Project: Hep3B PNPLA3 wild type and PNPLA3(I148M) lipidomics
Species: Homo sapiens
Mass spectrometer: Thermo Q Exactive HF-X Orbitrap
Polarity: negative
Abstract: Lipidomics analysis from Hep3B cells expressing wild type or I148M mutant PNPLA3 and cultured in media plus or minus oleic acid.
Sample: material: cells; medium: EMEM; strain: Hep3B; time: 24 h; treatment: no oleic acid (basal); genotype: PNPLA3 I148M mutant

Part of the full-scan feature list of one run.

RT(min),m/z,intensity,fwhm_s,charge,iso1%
25.02,928.834,4.1e4,5,-,-
25.02,216.981,3.9e4,11,-,-
25.04,468.897,3.2e5,5,-,-
25.04,656.885,3.1e5,5,-,-
25.04,536.884,2.6e5,5,-,-
25.04,604.872,2.4e5,5,1,10
25.04,582.880,1.8e5,5,-,-
25.04,672.859,1.6e5,4,-,-
25.04,367.907,1.6e5,7,1,11
25.04,650.867,1.4e5,5,-,-
25.04,718.855,9.9e4,5,-,-
25.04,435.894,9.8e4,7,1,17
25.04,740.847,9.7e4,4,-,-
25.04,808.834,8.7e4,4,-,-
25.04,634.891,8.4e4,5,1,23
25.04,598.855,6.9e4,5,-,-
25.04,484.870,5.8e4,4,-,-
25.04,702.879,5.8e4,5,-,-
25.04,786.843,5.8e4,5,-,-
25.04,371.901,5.2e4,6,-,-
25.04,472.917,5.0e4,5,-,-
25.04,439.888,4.5e4,5,-,-
25.04,854.830,4.1e4,4,-,-
25.04,770.866,3.7e4,5,-,-
25.05,446.905,2.8e5,5,1,9
25.05,430.928,2.4e5,5,1,22
25.05,514.893,2.2e5,5,1,11
25.05,498.916,1.7e5,5,1,26
25.05,566.903,1.3e5,5,1,24
25.05,362.875,8.7e4,9,1,28
25.05,394.892,7.8e4,5,-,-
25.05,530.867,7.6e4,4,-,-
25.05,336.942,7.4e4,5,-,-
25.05,462.880,6.4e4,5,-,-
25.05,268.954,6.3e4,5,-,-
25.05,552.858,5.5e4,4,-,-
25.05,396.891,5.5e4,5,-,-
25.05,303.913,5.3e4,5,-,-
25.05,666.842,4.9e4,5,-,-
25.05,404.929,4.9e4,5,-,-
25.05,756.821,4.7e4,5,-,-
25.05,266.932,4.4e4,5,-,-
25.05,416.883,4.3e4,4,-,-
25.05,464.878,4.2e4,5,-,-
25.05,628.873,3.8e4,6,-,-
25.05,734.831,3.7e4,5,-,-
25.05,556.879,3.7e4,5,-,-
25.07,202.928,3.5e5,8,-,-
25.07,272.959,1.2e5,5,1,29
25.07,424.911,8.4e4,5,-,-
25.07,328.904,8.1e4,4,-,-
25.07,260.916,7.9e4,6,-,-
25.07,326.905,6.3e4,5,-,-
25.07,492.898,6.3e4,6,-,-
25.07,340.946,6.1e4,3,-,-
25.07,408.934,5.6e4,5,-,-
25.07,258.917,5.4e4,5,-,-
25.07,274.088,5.1e4,10,-,-
25.07,254.917,4.5e4,5,-,-
25.07,245.984,4.5e4,21,-,-
25.07,203.928,4.4e4,8,-,-
25.07,246.960,4.0e4,4,-,-
25.07,330.899,3.9e4,5,-,-
25.07,257.919,3.7e4,5,-,-
25.08,288.937,2.8e5,11,1,15
25.08,356.924,1.1e5,6,1,19
25.08,647.466,6.4e4,16,-,-
25.15,222.878,3.1e5,19,-,-
25.15,219.878,2.5e5,16,-,-
25.15,220.877,2.2e5,17,-,-
25.15,216.879,1.9e5,19,-,-
25.15,224.880,1.6e5,11,-,-
25.15,218.878,1.3e5,16,-,-
25.15,221.878,1.2e5,18,-,-
25.15,440.889,7.3e4,18,-,-
25.15,673.482,6.6e4,15,-,-
25.15,508.876,4.6e4,16,-,-
25.15,418.894,3.8e4,5,-,-
25.16,372.902,1.3e5,16,-,-
25.16,214.879,9.7e4,13,-,-
25.16,217.112,6.2e4,18,-,-
25.16,256.874,5.1e4,9,-,-
25.16,258.872,3.8e4,8,-,-
25.18,234.761,1.4e5,13,-,-
25.19,225.897,2.6e5,5,-,-
25.19,203.060,2.4e5,16,1,7
25.19,322.887,1.2e5,14,-,-
25.19,285.909,9.0e4,5,-,-
25.19,235.085,7.9e4,7,-,-
25.19,434.872,7.2e4,16,-,-
25.19,227.894,7.1e4,4,-,-
25.19,242.994,6.7e4,89,-,-
25.19,236.759,5.4e4,13,-,-
25.19,239.903,4.9e4,6,-,-
25.19,324.882,4.6e4,13,-,-
25.19,215.868,4.2e4,10,-,-
25.19,632.817,4.1e4,14,-,-
25.21,232.764,2.2e5,14,-,-
25.21,230.766,1.1e5,14,-,-
25.21,502.860,5.3e4,20,-,-
25.21,570.847,4.9e4,25,-,-
25.23,658.715,3.1e5,8,-,-
25.23,233.930,2.7e5,6,-,-
25.23,207.931,2.2e5,5,-,-
25.23,232.931,2.2e5,6,1,13
25.23,390.871,2.1e5,4,1,25
25.23,543.781,1.7e5,8,-,-
25.23,507.798,1.7e5,8,-,-
25.23,303.913,1.7e5,8,-,-
25.23,555.838,1.1e5,8,-,-
25.23,365.884,1.1e5,5,-,-
25.23,317.965,1.0e5,7,-,-
25.23,346.864,9.7e4,8,-,-
25.23,229.937,9.1e4,6,-,-
25.23,239.949,6.2e4,8,-,-
25.23,247.983,5.7e4,7,-,-
25.23,361.890,5.3e4,5,-,-
25.23,237.930,5.1e4,4,-,-
25.23,229.916,4.4e4,5,-,-
25.23,209.927,3.7e4,7,-,-
25.27,230.956,4.8e4,24,-,-
25.29,210.897,7.6e4,19,-,-
25.29,256.955,5.6e4,28,-,-
25.29,311.169,5.2e4,4,1,19
25.29,212.895,4.9e4,19,-,-
25.29,804.576,4.6e4,5,1,54
25.29,325.184,4.0e4,4,-,-
25.29,776.546,3.7e4,12,-,-
27.98,302.833,8.5e4,6,-,-
27.98,214.396,8.4e4,5,-,-
27.98,242.498,5.8e4,4,-,-
27.98,255.844,4.5e4,4,-,-
27.98,211.097,4.3e4,4,-,-
